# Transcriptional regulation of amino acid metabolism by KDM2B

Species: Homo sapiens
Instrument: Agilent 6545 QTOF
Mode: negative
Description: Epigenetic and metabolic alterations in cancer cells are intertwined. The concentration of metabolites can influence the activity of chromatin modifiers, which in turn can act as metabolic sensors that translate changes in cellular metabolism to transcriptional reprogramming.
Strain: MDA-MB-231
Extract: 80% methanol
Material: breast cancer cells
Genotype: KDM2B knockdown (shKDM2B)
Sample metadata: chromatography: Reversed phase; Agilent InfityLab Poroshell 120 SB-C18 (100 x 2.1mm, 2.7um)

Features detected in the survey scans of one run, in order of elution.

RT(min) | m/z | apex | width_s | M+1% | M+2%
1.10 | 198.9173 | 1.1e6 | 3 | - | -
1.10 | 410.8615 | 8.9e5 | 2 | - | -
1.10 | 240.9281 | 7.3e5 | 3 | - | -
1.10 | 98.9723 | 6.6e5 | 3 | - | -
1.11 | 102.9553 | 1.4e7 | 3 | - | -
1.11 | 216.9277 | 9.7e6 | 3 | - | -
1.11 | 222.9151 | 4.9e6 | 3 | - | -
1.11 | 274.8870 | 4.8e6 | 3 | - | -
1.11 | 104.9525 | 4.7e6 | 3 | - | -
1.11 | 244.8973 | 2.2e6 | 3 | - | -
1.11 | 342.8740 | 2.1e6 | 3 | - | -
1.11 | 290.9035 | 1.9e6 | 3 | - | -
1.11 | 302.8564 | 1.6e6 | 2 | - | -
1.11 | 228.9023 | 1.5e6 | 3 | - | -
1.11 | 170.9433 | 1.2e6 | 4 | - | -
1.11 | 230.8993 | 1.0e6 | 3 | - | -
1.11 | 304.8535 | 9.5e5 | 2 | - | -
1.11 | 360.8154 | 7.6e5 | 2 | - | -
1.11 | 246.8947 | 7.2e5 | 3 | - | -
1.11 | 362.8125 | 5.9e5 | 2 | - | -
1.13 | 234.8684 | 2.8e6 | 3 | - | -
1.13 | 236.8655 | 1.7e6 | 3 | - | -
1.13 | 352.7836 | 1.5e6 | 7 | - | -
1.13 | 288.8588 | 1.3e6 | 5 | - | -
1.13 | 292.8271 | 1.3e6 | 6 | - | -
1.13 | 340.8295 | 1.2e6 | 7 | - | -
1.13 | 294.8242 | 1.1e6 | 8 | - | -
1.13 | 350.7856 | 1.0e6 | 7 | - | -
1.13 | 478.7296 | 5.2e5 | 2 | - | -
1.17 | 108.9004 | 1.7e6 | 7 | - | -
1.17 | 399.7270 | 7.5e5 | 4 | - | -
1.17 | 584.6193 | 7.1e5 | 6 | - | -
1.18 | 92.9266 | 1.0e8 | 7 | - | -
1.18 | 94.9235 | 6.8e7 | 7 | - | -
1.18 | 278.8297 | 6.4e6 | 5 | - | -
1.18 | 276.8321 | 4.7e6 | 5 | - | -
1.18 | 220.8703 | 3.9e6 | 5 | - | -
1.18 | 336.7883 | 3.6e6 | 4 | - | -
1.18 | 218.8733 | 3.5e6 | 5 | - | -
1.18 | 280.8266 | 3.1e6 | 3 | - | -
